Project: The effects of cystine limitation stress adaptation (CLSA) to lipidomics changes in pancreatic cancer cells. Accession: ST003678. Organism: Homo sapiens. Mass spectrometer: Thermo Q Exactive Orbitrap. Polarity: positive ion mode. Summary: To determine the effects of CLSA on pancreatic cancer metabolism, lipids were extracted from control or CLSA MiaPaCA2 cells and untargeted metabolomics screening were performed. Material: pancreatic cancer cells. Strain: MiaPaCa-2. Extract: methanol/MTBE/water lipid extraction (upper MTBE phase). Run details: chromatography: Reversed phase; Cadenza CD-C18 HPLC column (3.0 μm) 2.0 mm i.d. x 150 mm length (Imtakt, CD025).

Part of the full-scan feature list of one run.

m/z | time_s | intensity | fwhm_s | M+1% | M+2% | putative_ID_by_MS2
717.5907 | 1172 | 1.7e7 | 10 | - | - |
724.5276 | 1174 | 2.3e8 | 9 | 47 | - | C41H75NO7P+
834.6007 | 1174 | 8.3e7 | 9 | 52 | - | PC 40:6, C48H84NO8P [M+H]+
862.6320 | 1177 | 1.7e7 | 14 | 50 | 17 | PC 42:6, C50H88NO8P [M+H]+
770.6057 | 1179 | 7.4e7 | 11 | 48 | 8 |
784.5850 | 1179 | 2.7e7 | 14 | 48 | - |
754.5377 | 1179 | 9.4e6 | 11 | 47 | - | C42H77NO8P+
880.5908 | 1179 | 7.3e6 | 11 | 46 | - |
730.5387 | 1182 | 2.2e7 | 14 | 46 | - | C40H77NO8P+
806.6056 | 1182 | 8.6e6 | 12 | 46 | - |
778.5745 | 1185 | 2.6e7 | 13 | 51 | - |
186.2217 | 1185 | 2.4e7 | 80 | 15 | - |
704.5228 | 1185 | 1.6e7 | 13 | 34 | 12 |
674.5123 | 1185 | 1.0e7 | 11 | 43 | - |
704.5588 | 1185 | 6.5e6 | 15 | 42 | - |
744.5903 | 1189 | 3.8e8 | 10 | 48 | 11 |
788.5443 | 1189 | 7.9e6 | 12 | 55 | - |
734.5697 | 1190 | 4.4e7 | 11 | 42 | 10 |
820.6214 | 1190 | 1.4e7 | 9 | 63 | - |
782.6055 | 1190 | 1.0e7 | 15 | 47 | 11 |
824.6159 | 1190 | 7.8e6 | 20 | 48 | 12 | C47H87NO8P+
726.5434 | 1194 | 1.7e8 | 13 | 44 | 11 |
752.5589 | 1194 | 1.3e8 | 15 | 53 | 13 | C43H79NO7P+
794.5675 | 1194 | 1.2e7 | 17 | 51 | 16 | C45H81NO8P+
538.5197 | 1197 | 1.1e8 | 11 | 39 | 8 |
796.6205 | 1197 | 1.1e7 | 10 | 51 | - |
520.5086 | 1197 | 7.6e6 | 9 | 45 | - |
786.6006 | 1199 | 9.5e8 | 14 | 49 | 13 |
786.5251 | 1201 | 6.8e6 | 14 | - | - |
792.5536 | 1203 | 2.6e7 | 11 | 45 | - | C45H79NO8P+
810.6006 | 1204 | 4.5e7 | 10 | 58 | - |
760.5851 | 1209 | 1.9e9 | 14 | 46 | 12 | PC 34:1, C42H82NO8P [M+H]+
770.6056 | 1209 | 2.1e7 | 11 | 53 | 23 |
760.6426 | 1211 | 8.7e6 | 16 | - | - |
812.6163 | 1215 | 4.2e7 | 19 | 61 | 15 | C46H87NO8P+
734.5695 | 1217 | 1.1e9 | 11 | 45 | 12 |
718.5743 | 1217 | 8.5e6 | 13 | 48 | - | PC O-32:1, C40H80NO7P [M+H]+
702.5436 | 1220 | 1.0e7 | 10 | - | - |
726.5438 | 1220 | 6.9e6 | 13 | 56 | - |
732.5888 | 1223 | 5.2e7 | 8 | 45 | - |
537.5359 | 1223 | 1.7e7 | 11 | - | - |
706.5748 | 1225 | 1.0e8 | 11 | 40 | 10 | PC O-31:0, C39H80NO7P [M+H]+
822.6368 | 1225 | 2.4e7 | 11 | 51 | - | PC O-40:5, C48H88NO7P [M+H]+
786.6007 | 1228 | 2.4e8 | 15 | 49 | 14 |
731.6064 | 1228 | 1.6e8 | 12 | 46 | 10 | SM 36:1;O2, C41H83N2O6P [M+H]+
890.6561 | 1228 | 8.4e6 | 11 | 68 | - | C48H91NO13 [M+H]+
744.5539 | 1231 | 1.8e8 | 18 | 48 | 14 |
768.5538 | 1231 | 1.6e8 | 13 | 47 | 13 |
794.5694 | 1231 | 4.3e7 | 13 | 46 | 14 |
840.5751 | 1231 | 7.7e6 | 10 | 34 | - |
820.6216 | 1234 | 3.5e7 | 13 | 55 | - | PC O-40:6, C48H86NO7P [M+H]+
540.5352 | 1234 | 1.2e7 | 10 | 37 | - |
796.6212 | 1235 | 1.3e8 | 13 | 51 | 14 |
718.5382 | 1238 | 2.7e8 | 12 | 46 | 11 |
748.5851 | 1241 | 7.1e7 | 13 | 50 | 12 |
728.5591 | 1241 | 8.7e6 | 15 | 37 | 8 |
758.6054 | 1241 | 7.2e6 | 14 | 52 | - |
822.6367 | 1243 | 3.2e7 | 13 | 52 | 17 |
776.5589 | 1243 | 2.7e7 | 10 | 49 | 24 | C45H79NO7P+
692.5227 | 1243 | 1.7e7 | 10 | 43 | - |
634.5406 | 1243 | 6.6e6 | 13 | 44 | - |
752.5589 | 1246 | 6.0e7 | 13 | 49 | - |
770.6056 | 1246 | 4.1e7 | 15 | 50 | - |
864.6475 | 1246 | 2.3e7 | 13 | 54 | 16 |
809.6533 | 1246 | 7.6e6 | 13 | 55 | - |
660.5563 | 1246 | 6.9e6 | 17 | 47 | 12 | C41H70O5 [M+NH4]+
740.5591 | 1246 | 6.1e6 | 13 | - | - |
800.6164 | 1248 | 1.5e8 | 15 | 50 | 13 |
838.6320 | 1248 | 4.4e7 | 15 | 53 | 15 |
794.6059 | 1248 | 2.5e7 | 10 | 50 | - | PC O-38:5, C46H84NO7P [M+H]+
728.6038 | 1248 | 1.1e7 | 10 | 53 | - | HexCer 36:1;O2, C42H81NO8 [M+H]+
812.6164 | 1251 | 6.7e7 | 13 | 54 | 15 | PC 38:3, C46H86NO8P [M+H]+
780.5900 | 1251 | 1.7e7 | 13 | 45 | 13 |
758.2218 | 1251 | 1.2e7 | 11 | 68 | 54 |
774.6005 | 1253 | 2.0e8 | 17 | 48 | 14 |
697.3658 | 1253 | 8.2e7 | 11 | 33 | 7 |
610.5408 | 1253 | 3.3e7 | 13 | 47 | 11 |
882.6068 | 1253 | 2.2e7 | 13 | 53 | 16 |
552.5354 | 1253 | 7.8e6 | 11 | - | - | Cer 35:1;O2, C35H69NO3 [M+H]+
744.5904 | 1256 | 1.4e8 | 13 | 47 | - |
584.5252 | 1259 | 5.9e7 | 10 | 38 | 7 |
772.6214 | 1261 | 1.1e8 | 15 | 51 | - |
558.5095 | 1261 | 2.1e7 | 10 | 40 | - |
794.5916 | 1261 | 1.4e7 | 10 | 46 | - |
718.5746 | 1263 | 1.4e8 | 10 | 44 | - | C40H80NO7P [M+H]+
754.5744 | 1263 | 1.3e8 | 12 | 52 | 13 |
778.5745 | 1263 | 2.5e7 | 10 | 51 | - |
790.5592 | 1265 | 5.6e7 | 13 | 46 | 14 |
796.6213 | 1267 | 8.7e7 | 10 | 52 | 18 |
822.6367 | 1267 | 2.5e7 | 13 | 55 | 18 | PC O-40:5, C48H88NO7P [M+H]+
748.5839 | 1268 | 3.7e7 | 10 | 59 | 17 |
636.5562 | 1268 | 8.6e6 | 12 | 43 | - | DG 36:3, C39H70O5 [M+NH4]+
746.6058 | 1271 | 8.3e8 | 16 | 48 | 11 |
838.6318 | 1273 | 2.6e7 | 11 | 58 | 16 |
610.5406 | 1273 | 1.4e7 | 11 | 43 | 13 |
752.5586 | 1275 | 5.0e7 | 10 | 49 | - |
770.5694 | 1275 | 3.0e7 | 8 | 53 | 17 |
728.5586 | 1275 | 1.2e7 | 15 | 37 | - |
758.5693 | 1275 | 1.2e7 | 13 | 40 | - |
720.5903 | 1281 | 1.0e9 | 13 | 44 | 11 |
742.5717 | 1281 | 7.5e6 | 11 | 39 | - |
702.5435 | 1285 | 6.3e7 | 13 | 46 | - |
732.5539 | 1288 | 3.5e7 | 14 | 46 | 10 | C40H79NO8P+
730.5745 | 1288 | 2.0e7 | 15 | 46 | - |
773.6249 | 1292 | 2.1e7 | 19 | 27 | 7 |
754.5745 | 1295 | 6.7e7 | 12 | 51 | 15 |
780.5903 | 1295 | 3.7e7 | 12 | 51 | 13 |
814.6319 | 1298 | 2.6e8 | 14 | 54 | 15 |
796.5852 | 1298 | 4.0e7 | 14 | 52 | 15 | C45H83NO8P+
644.5614 | 1298 | 1.3e7 | 11 | 40 | - | C41H74NO4+
762.6000 | 1298 | 7.0e6 | 14 | 52 | - | PC 34:0, C42H84NO8P [M+H]+
704.5589 | 1300 | 8.0e7 | 17 | 44 | 11 | C39H79NO7P+
734.6057 | 1305 | 2.2e7 | 13 | 41 | 10 |
840.6472 | 1305 | 1.1e7 | 17 | 55 | 16 |
566.5508 | 1308 | 4.2e7 | 10 | 42 | 9 |
678.5433 | 1311 | 9.4e6 | 11 | 35 | - | C37H77NO7P+
788.6161 | 1313 | 7.5e8 | 17 | 50 | 14 | C44H87NO8P+
798.6364 | 1313 | 1.9e7 | 11 | 53 | 13 |
785.6532 | 1313 | 1.7e7 | 14 | 38 | 14 | C45H90N2O6P+
824.6523 | 1316 | 5.0e7 | 11 | 57 | 15 |
762.6004 | 1321 | 4.1e8 | 12 | 46 | 13 |
772.5848 | 1321 | 2.5e7 | 14 | 52 | 17 |
811.6684 | 1325 | 5.6e7 | 26 | 50 | 15 | SM 42:3;O2, C47H91N2O6P [M+H]+
760.6205 | 1325 | 2.0e7 | 23 | 46 | - |
780.5900 | 1325 | 7.4e6 | 12 | 41 | - | C45H83NO7P+
832.2404 | 1328 | 1.0e7 | 13 | 77 | 58 |
565.5666 | 1335 | 3.1e7 | 13 | 39 | - |
646.5768 | 1335 | 3.1e7 | 13 | 45 | 11 |
666.6869 | 1335 | 2.3e7 | 13 | 43 | 10 |
620.5612 | 1335 | 1.3e7 | 13 | 44 | - | C39H74NO4+
730.6705 | 1335 | 8.4e6 | 13 | 46 | - | C47H88NO4+
652.6713 | 1335 | 7.7e6 | 13 | 58 | - |
866.6629 | 1335 | 7.3e6 | 22 | 55 | 15 |
848.6524 | 1335 | 6.6e6 | 13 | 55 | - | PC O-42:6, C50H90NO7P [M+H]+
759.6370 | 1338 | 2.7e7 | 12 | 44 | - | SM 38:1;O2, C43H87N2O6P [M+H]+
734.6057 | 1338 | 2.5e7 | 16 | 45 | 11 | PC O-33:0, C41H84NO7P [M+H]+
824.6523 | 1338 | 2.0e7 | 15 | 50 | 13 | PC O-40:4, C48H90NO7P [M+H]+
785.6527 | 1338 | 1.8e7 | 12 | 48 | 10 | SM 40:2;O2, C45H89N2O6P [M+H]+
746.5693 | 1341 | 2.8e8 | 15 | 46 | 12 |
782.6051 | 1343 | 1.4e7 | 12 | 54 | - |
828.6474 | 1343 | 1.3e7 | 15 | 48 | 17 | C47H91NO8P+
756.5898 | 1343 | 1.0e7 | 12 | 48 | - |
780.5899 | 1346 | 9.4e6 | 12 | 51 | - |
776.6159 | 1346 | 7.1e6 | 15 | 42 | 12 | PC 35:0, C43H86NO8P [M+H]+
720.5540 | 1349 | 1.2e7 | 15 | 46 | - |
662.5717 | 1349 | 1.1e7 | 12 | 41 | - | C41H76NO5+
722.6656 | 1349 | 1.1e7 | 16 | 54 | 14 |
850.6676 | 1349 | 6.4e6 | 12 | - | - |
638.5717 | 1352 | 5.0e7 | 17 | 42 | 11 |
586.5406 | 1352 | 1.4e7 | 13 | 43 | - | C35H72NO5+
802.6312 | 1352 | 1.1e7 | 29 | 52 | 15 | PC 37:1, C45H88NO8P [M+H]+
725.3967 | 1356 | 7.5e7 | 13 | 36 | 8 |
809.4905 | 1356 | 1.1e7 | 13 | 42 | - |
612.5561 | 1362 | 1.8e8 | 17 | 42 | 10 | DG 34:1, C37H70O5 [M+NH4]+
696.6498 | 1362 | 4.9e7 | 13 | 47 | 11 |
654.6033 | 1362 | 1.9e7 | 13 | 45 | - |
772.6210 | 1362 | 1.9e7 | 17 | 48 | - |
668.6186 | 1362 | 1.5e7 | 13 | 44 | - |
682.6343 | 1362 | 1.4e7 | 13 | 48 | 10 |
799.6686 | 1366 | 4.8e7 | 13 | 48 | - | SM 41:2;O2, C46H91N2O6P [M+H]+
782.6055 | 1366 | 2.9e7 | 13 | 49 | 16 |
824.6523 | 1369 | 1.3e7 | 13 | 45 | - |
850.6679 | 1369 | 7.2e6 | 13 | 50 | - | PC O-42:5, C50H92NO7P [M+H]+
586.5404 | 1372 | 1.0e8 | 13 | 41 | 9 | DG 32:0, C35H68O5 [M+NH4]+
670.6341 | 1372 | 4.0e7 | 13 | 43 | 10 |
628.5873 | 1372 | 1.4e7 | 13 | 40 | - |
642.6029 | 1372 | 1.1e7 | 13 | 35 | - | C39H80NO5+
656.6182 | 1372 | 1.1e7 | 13 | 46 | - |
746.6052 | 1372 | 9.8e6 | 13 | 38 | - |
774.6366 | 1379 | 7.6e7 | 20 | 49 | 14 | PC O-36:1, C44H88NO7P [M+H]+
800.6503 | 1379 | 8.0e6 | 25 | 52 | 18 | C46H91NO7P+
748.6211 | 1389 | 1.9e8 | 12 | 47 | 12 |
730.5744 | 1389 | 1.0e7 | 19 | 46 | - | C41H81NO7P+
144.1747 | 1389 | 8.2e6 | 138 | - | - | C9H22N+
842.6629 | 1394 | 1.8e7 | 19 | 52 | 15 | C48H92NO8P [M+H]+
1134.7873 | 1394 | 1.1e7 | 15 | 63 | 26 |
1151.8139 | 1394 | 8.3e6 | 15 | 74 | 29 |
646.6131 | 1398 | 1.1e7 | 22 | 49 | 14 | C42H79NO3 [M+H]+
826.6676 | 1398 | 6.0e6 | 22 | 54 | 13 |
732.5899 | 1404 | 1.8e7 | 20 | 47 | 12 |
816.6474 | 1408 | 1.8e7 | 24 | 53 | 15 | C46H90NO8P [M+H]+
648.5926 | 1408 | 1.4e7 | 13 | 47 | - |
732.6856 | 1408 | 6.5e6 | 13 | 45 | - |
972.7342 | 1411 | 4.6e7 | 12 | 61 | 21 |
813.6840 | 1417 | 5.6e8 | 12 | 53 | 16 |
594.5820 | 1417 | 6.9e6 | 12 | 43 | 10 |
835.6658 | 1418 | 7.0e6 | 16 | 60 | 16 | C47H93N2NaO6P+
800.6163 | 1421 | 1.2e7 | 12 | 45 | 11 | C45H87NO8P+
839.7000 | 1423 | 9.1e6 | 19 | 56 | 14 | SM 44:3;O2, C49H95N2O6P [M+H]+
790.6313 | 1430 | 7.0e6 | 19 | 48 | 15 | PC 36:0, C44H88NO8P [M+H]+
810.6814 | 1437 | 5.4e7 | 16 | 55 | 17 | HexCer 42:2;O2, C48H91NO8 [M+H]+
946.7186 | 1437 | 1.1e7 | 16 | 59 | 20 | C52H99NO13 [M+H]+
787.6683 | 1443 | 8.6e7 | 13 | 51 | 15 |
634.6133 | 1446 | 7.5e6 | 13 | 47 | - | Cer 41:2;O2, C41H79NO3 [M+H]+
598.5768 | 1450 | 2.5e7 | 16 | 43 | 10 |
682.6705 | 1450 | 1.4e7 | 16 | 50 | 10 | C43H88NO4+
694.7181 | 1450 | 1.4e7 | 13 | 48 | 10 |
593.5979 | 1450 | 1.1e7 | 13 | 43 | - |
878.6994 | 1450 | 7.8e6 | 13 | 62 | 17 |
753.4278 | 1459 | 5.8e7 | 13 | 38 | 8 |
837.5216 | 1459 | 1.8e7 | 13 | 49 | 15 |
815.6998 | 1459 | 1.1e7 | 13 | 54 | 15 |
784.6657 | 1459 | 1.1e7 | 13 | 54 | - | HexCer 40:1;O2, C46H89NO8 [M+H]+
795.4750 | 1459 | 7.7e6 | 13 | 34 | - |
614.5717 | 1463 | 6.1e7 | 13 | 44 | 10 | C37H76NO5+
698.6655 | 1463 | 1.6e7 | 13 | 53 | 15 |
656.6189 | 1463 | 6.2e6 | 13 | 56 | - |
572.5611 | 1466 | 3.8e7 | 12 | 39 | 7 | C35H74NO4+
656.6548 | 1466 | 2.6e7 | 12 | 47 | 11 |
555.5346 | 1466 | 1.9e7 | 12 | 38 | - | C35H71O4+
614.6080 | 1466 | 9.6e6 | 12 | 35 | 7 |
628.6235 | 1466 | 6.8e6 | 12 | 47 | - |
640.5872 | 1469 | 2.8e7 | 19 | 43 | 10 | C39H78NO5+
827.6997 | 1469 | 1.7e7 | 15 | - | - |
724.6811 | 1471 | 1.3e7 | 15 | 47 | 16 |
852.6835 | 1471 | 6.6e6 | 15 | 48 | - | PC O-42:4, C50H94NO7P [M+H]+
614.5718 | 1481 | 3.8e7 | 13 | 43 | 10 | DG 34:0, C37H72O5 [M+NH4]+
698.6656 | 1481 | 2.2e7 | 13 | 46 | 11 |
802.6678 | 1481 | 1.5e7 | 25 | 56 | 12 |
684.6498 | 1481 | 7.0e6 | 13 | 37 | - |
656.6192 | 1481 | 6.4e6 | 13 | 54 | - |
670.6344 | 1481 | 6.0e6 | 13 | 50 | - |
801.6843 | 1494 | 2.6e7 | 14 | 50 | 12 |
870.6944 | 1494 | 1.9e7 | 14 | 56 | 19 | C50H96NO8P [M+H]+
776.6527 | 1494 | 1.4e7 | 15 | 45 | 12 |
648.6289 | 1500 | 1.6e8 | 10 | 45 | 11 |
749.7493 | 1500 | 3.9e7 | 10 | 55 | 13 |
844.6787 | 1500 | 1.3e7 | 14 | 53 | 17 | C48H94NO8P [M+H]+
707.7031 | 1500 | 1.2e7 | 13 | 52 | 12 |
735.7337 | 1500 | 1.2e7 | 10 | 63 | 18 |
721.7180 | 1500 | 1.0e7 | 13 | 55 | - |
630.6170 | 1500 | 8.0e6 | 10 | 45 | - | Cer 42:2;O2, C42H81NO3 [M+H-H2O]+
1296.2506 | 1500 | 6.0e6 | 10 | 78 | 32 |
144.1747 | 1505 | 8.9e6 | 88 | - | - | C9H22N+
1000.7658 | 1508 | 7.9e6 | 13 | 63 | 21 | C56H105NO13 [M+H]+
1136.8030 | 1515 | 1.0e7 | 13 | 70 | 23 |
1153.8301 | 1515 | 6.8e6 | 13 | 67 | 27 |
841.7156 | 1518 | 3.9e7 | 12 | 60 | 15 | SM 44:2;O2, C49H97N2O6P [M+H]+
828.6477 | 1518 | 1.6e7 | 12 | 55 | 13 |
622.6133 | 1521 | 6.3e7 | 12 | 48 | 11 |
723.7337 | 1521 | 1.8e7 | 12 | 56 | 13 |
648.6290 | 1521 | 1.6e7 | 15 | 47 | 11 | C42H81NO3 [M+H]+
681.6881 | 1521 | 6.6e6 | 12 | 42 | - |
709.7180 | 1521 | 6.3e6 | 12 | 57 | - |
824.6972 | 1527 | 6.5e6 | 12 | 55 | - |
974.7502 | 1530 | 5.6e7 | 13 | 60 | 21 | C54H103NO13 [M+H]+
838.7133 | 1530 | 1.2e7 | 13 | 57 | 21 | HexCer 44:2;O2, C50H95NO8 [M+H]+
802.6320 | 1533 | 8.7e6 | 15 | 48 | 14 | C45H89NO8P+
815.6998 | 1539 | 2.9e8 | 11 | 53 | 15 |
836.6908 | 1542 | 1.3e7 | 14 | 75 | - |
662.6445 | 1542 | 1.1e7 | 11 | 50 | - | Cer 43:2;O2, C43H83NO3 [M+H]+
728.6549 | 1542 | 6.4e6 | 11 | 55 | - |
812.6972 | 1548 | 7.4e7 | 12 | 55 | 16 | HexCer 42:1;O2, C48H93NO8 [M+H]+
856.7149 | 1548 | 6.3e6 | 14 | 62 | 10 | PC O-42:2, C50H98NO7P [M+H]+
781.4592 | 1551 | 4.5e7 | 12 | 38 | - |
865.5531 | 1551 | 1.9e7 | 12 | 48 | - |
823.5065 | 1551 | 7.4e6 | 12 | 41 | - |
837.5218 | 1551 | 6.2e6 | 12 | - | - |
830.6989 | 1554 | 1.7e7 | 22 | 60 | 19 | PC O-40:1, C48H96NO7P [M+H]+
642.6030 | 1556 | 2.1e8 | 12 | 44 | 10 | DG 36:0, C39H76O5 [M+NH4]+
726.6970 | 1556 | 6.0e7 | 12 | 53 | 15 |
607.5634 | 1556 | 2.2e7 | 12 | 42 | - |
684.6502 | 1556 | 2.2e7 | 12 | 57 | 11 |
698.6657 | 1556 | 1.8e7 | 12 | 40 | 13 |
712.6813 | 1556 | 1.6e7 | 12 | 47 | 12 |
383.3306 | 1556 | 1.4e7 | 12 | 27 | - |
1268.1758 | 1556 | 1.0e7 | 19 | - | - |
341.3033 | 1556 | 6.1e6 | 12 | - | - | C21H41O3+
636.6291 | 1560 | 2.8e7 | 12 | 48 | - | Cer 41:1;O2, C41H81NO3 [M+H]+
600.5927 | 1560 | 1.8e7 | 12 | 47 | - | C37H78NO4+
684.6860 | 1560 | 9.2e6 | 12 | - | - |
583.5661 | 1560 | 7.6e6 | 12 | - | - | C37H75O4+
737.7492 | 1560 | 7.3e6 | 12 | 54 | - |
898.7259 | 1570 | 3.2e7 | 13 | 56 | 18 | C52H100NO8P [M+H]+
804.6841 | 1570 | 1.1e7 | 15 | 56 | 15 | PC O-38:0, C46H94NO7P [M+H]+
829.7157 | 1573 | 1.3e7 | 12 | - | - |
676.6601 | 1576 | 4.0e7 | 12 | 52 | 12 | Cer 44:2;O2, C44H85NO3 [M+H]+
872.7100 | 1576 | 2.6e7 | 15 | 54 | 18 | C50H98NO8P [M+H]+
777.7805 | 1576 | 1.3e7 | 12 | 50 | - |
856.6788 | 1582 | 1.6e7 | 11 | 51 | 16 | C49H95NO8P+
826.7131 | 1582 | 6.1e6 | 17 | 57 | - | HexCer 43:1;O2, C49H95NO8 [M+H]+
878.7441 | 1585 | 1.0e7 | 12 | 59 | 22 |
962.8376 | 1585 | 1.0e7 | 12 | 62 | 27 |
158.1904 | 1585 | 6.1e6 | 247 | - | - | C10H24N+
936.8216 | 1587 | 2.4e7 | 13 | 58 | 22 |
852.7286 | 1587 | 2.2e7 | 13 | 58 | 16 |
922.8054 | 1587 | 1.1e7 | 13 | 53 | 22 |
894.7755 | 1587 | 1.0e7 | 13 | 52 | - |
908.7904 | 1587 | 8.0e6 | 13 | 66 | - |
650.6445 | 1590 | 2.4e8 | 9 | 48 | 11 |
751.7648 | 1590 | 4.1e7 | 9 | 58 | 13 |
632.6327 | 1590 | 1.4e7 | 9 | 44 | - | Cer 42:1;O2, C42H83NO3 [M+H-H2O]+
709.7185 | 1590 | 1.3e7 | 9 | 42 | 15 |
737.7492 | 1590 | 1.3e7 | 12 | 54 | 15 |
723.7336 | 1590 | 1.0e7 | 9 | 54 | 12 |
1300.2822 | 1590 | 9.5e6 | 9 | - | - | C84H167N2O6+
1002.7818 | 1592 | 7.6e6 | 10 | 58 | - |
830.6632 | 1594 | 3.3e7 | 10 | 53 | 14 |
910.8057 | 1594 | 1.3e7 | 10 | 58 | 21 |
826.7131 | 1594 | 1.3e7 | 10 | 57 | 16 |
896.7896 | 1594 | 6.1e6 | 10 | 51 | - |
187.2250 | 1597 | 7.0e6 | 341 | - | - |
172.2059 | 1597 | 6.5e6 | 267 | 15 | - | C11H26N+
843.7314 | 1600 | 1.8e7 | 12 | 53 | - | SM 44:1;O2, C49H99N2O6P [M+H]+
840.7288 | 1603 | 1.4e7 | 10 | 59 | - | HexCer 44:1;O2, C50H97NO8 [M+H]+
722.6658 | 1603 | 7.5e6 | 13 | 51 | 15 | C45H88NO5+
654.6395 | 1603 | 7.1e6 | 10 | - | - |
858.7302 | 1610 | 8.7e6 | 16 | 55 | - | PC O-42:1, C50H100NO7P [M+H]+
664.6603 | 1613 | 1.7e7 | 13 | 48 | 12 |
670.6346 | 1613 | 7.2e6 | 10 | 54 | - |
765.7807 | 1613 | 6.0e6 | 13 | 57 | - |
926.7572 | 1617 | 8.5e6 | 12 | 53 | - | PC 46:2, C54H104NO8P [M+H]+
832.7149 | 1620 | 9.8e6 | 12 | 48 | - | PC O-40:0, C48H98NO7P [M+H]+
144.1747 | 1622 | 9.5e6 | 99 | - | - | C9H22N+
900.7414 | 1625 | 1.8e7 | 14 | 62 | 22 | C52H102NO8P [M+H]+
880.7178 | 1627 | 1.0e8 | 12 | 66 | 23 |
964.8110 | 1627 | 3.5e7 | 12 | - | - |
950.7957 | 1627 | 1.6e7 | 12 | - | - |
922.7651 | 1627 | 1.4e7 | 12 | 55 | - |
874.7257 | 1630 | 1.3e7 | 12 | 66 | 18 | C50H100NO8P [M+H]+
880.7581 | 1630 | 7.0e6 | 12 | 66 | - |
678.6759 | 1634 | 2.5e7 | 9 | - | - | Cer 44:1;O2, C44H87NO3 [M+H]+
858.6947 | 1634 | 9.5e6 | 12 | - | - | C49H97NO8P+
792.7075 | 1637 | 2.7e7 | 11 | 52 | 16 |
818.7231 | 1637 | 2.0e7 | 13 | 57 | 17 |
766.6918 | 1637 | 2.0e7 | 11 | 48 | - | C47H92NO6+
876.8013 | 1637 | 1.7e7 | 11 | 58 | 18 |
850.7854 | 1637 | 1.4e7 | 8 | 50 | 15 |
862.7855 | 1637 | 6.8e6 | 16 | 59 | - |
920.7700 | 1641 | 2.5e7 | 14 | 56 | - |
1004.8643 | 1641 | 9.8e6 | 16 | 72 | - |
894.7543 | 1644 | 3.2e7 | 12 | 64 | - |
844.7387 | 1644 | 1.3e7 | 22 | 52 | - | C51H99NNaO6+
682.6707 | 1644 | 1.1e7 | 8 | - | - |
978.8481 | 1644 | 1.1e7 | 14 | 66 | - |
724.6815 | 1644 | 9.2e6 | 12 | 53 | - | C45H90NO5+
868.7386 | 1647 | 1.3e7 | 11 | 61 | - |
946.7855 | 1647 | 1.1e7 | 14 | 73 | - |
186.2217 | 1650 | 5.0e7 | 371 | - | - |
806.7233 | 1650 | 1.0e7 | 14 | 59 | - | TG 47:2, C50H92O6 [M+NH4]+
832.7386 | 1650 | 6.7e6 | 14 | 70 | - |
1006.8785 | 1653 | 1.2e7 | 15 | 85 | 29 |
780.7070 | 1653 | 6.7e6 | 10 | 59 | - | C48H94NO6+
896.7695 | 1655 | 5.4e7 | 9 | 63 | - |
922.7850 | 1655 | 3.1e7 | 15 | 60 | 24 |
980.8630 | 1655 | 2.4e7 | 9 | 69 | 25 | C63H114NO6+
954.8471 | 1655 | 1.5e7 | 11 | 63 | - |
966.8465 | 1655 | 1.0e7 | 9 | 76 | - |
938.8166 | 1655 | 9.7e6 | 9 | 71 | - |
952.8319 | 1655 | 6.0e6 | 16 | 84 | - |
870.7539 | 1658 | 2.9e7 | 11 | 62 | - |
846.7540 | 1662 | 1.1e8 | 15 | 58 | - |
930.8476 | 1662 | 3.8e7 | 17 | 72 | - |
888.8013 | 1662 | 1.8e7 | 17 | 65 | - |
820.7385 | 1663 | 1.7e8 | 10 | 57 | 16 | TG 48:2, C51H94O6 [M+NH4]+
872.7696 | 1663 | 6.8e7 | 18 | 63 | - |
904.8319 | 1663 | 6.2e7 | 10 | 62 | 17 |
890.8158 | 1663 | 2.4e7 | 10 | 68 | - |
862.7857 | 1663 | 2.4e7 | 10 | 63 | - |
956.8630 | 1663 | 1.9e7 | 20 | 70 | - |
877.8044 | 1663 | 1.2e7 | 10 | - | - |
914.8166 | 1663 | 9.2e6 | 22 | - | - |
928.8320 | 1663 | 7.3e6 | 51 | - | - |
794.7228 | 1667 | 1.2e8 | 9 | 54 | 14 |
878.8164 | 1667 | 3.7e7 | 9 | 73 | 21 |
864.8001 | 1667 | 2.1e7 | 9 | 56 | 19 |
836.7698 | 1667 | 1.6e7 | 9 | 53 | - |
850.7862 | 1667 | 1.3e7 | 9 | 48 | - | C53H104NO6+
948.8011 | 1668 | 2.8e7 | 9 | 76 | - |
910.7852 | 1668 | 6.1e6 | 9 | 71 | - |
1032.8938 | 1668 | 6.0e6 | 7 | 73 | - |
922.7854 | 1670 | 7.3e7 | 8 | 63 | - |
768.7072 | 1670 | 3.2e7 | 8 | 49 | - |
852.8004 | 1670 | 1.7e7 | 8 | 58 | - |
810.7497 | 1670 | 7.0e6 | 16 | 50 | - |
1006.8791 | 1672 | 1.6e7 | 11 | 77 | - |
942.8470 | 1672 | 8.7e6 | 31 | 59 | - |
992.8628 | 1672 | 7.1e6 | 13 | 76 | - |
964.8320 | 1672 | 6.7e6 | 9 | 85 | - | C62H110NO6+
688.6024 | 1674 | 4.9e7 | 10 | 57 | - | CE 20:5, C47H74O2 [M+NH4]+
896.7694 | 1674 | 4.5e7 | 10 | 63 | - |
860.7696 | 1674 | 3.6e7 | 11 | 59 | - |
980.8629 | 1674 | 1.4e7 | 11 | 72 | - |
772.6962 | 1674 | 6.3e6 | 7 | - | - |
938.8145 | 1674 | 6.3e6 | 14 | 73 | - |
834.7540 | 1677 | 5.4e7 | 9 | 58 | - | TG 49:2, C52H96O6 [M+NH4]+
950.8161 | 1677 | 3.5e7 | 12 | 70 | 29 | TG 58:7, C61H104O6 [M+NH4]+
886.7855 | 1677 | 1.7e7 | 12 | 62 | - | C56H104NO6+
1034.9107 | 1677 | 1.0e7 | 9 | 84 | 33 |
924.8008 | 1680 | 1.0e8 | 10 | 69 | - | C59H106NO6+
808.7385 | 1680 | 3.1e7 | 10 | 59 | - |
1008.8939 | 1680 | 3.0e7 | 12 | 81 | 28 |
982.8781 | 1680 | 2.1e7 | 14 | 58 | - |
966.8470 | 1680 | 1.2e7 | 9 | 66 | - |
994.8781 | 1680 | 1.2e7 | 9 | 79 | - |
940.8318 | 1680 | 9.4e6 | 16 | 63 | - | C60H110NO6+
968.8617 | 1680 | 9.4e6 | 16 | 71 | - |
954.8482 | 1680 | 7.1e6 | 14 | 58 | - |
976.8310 | 1680 | 6.3e6 | 12 | 60 | - |
714.6181 | 1681 | 2.3e8 | 9 | 53 | 15 | CE 22:6, C49H76O2 [M+NH4]+
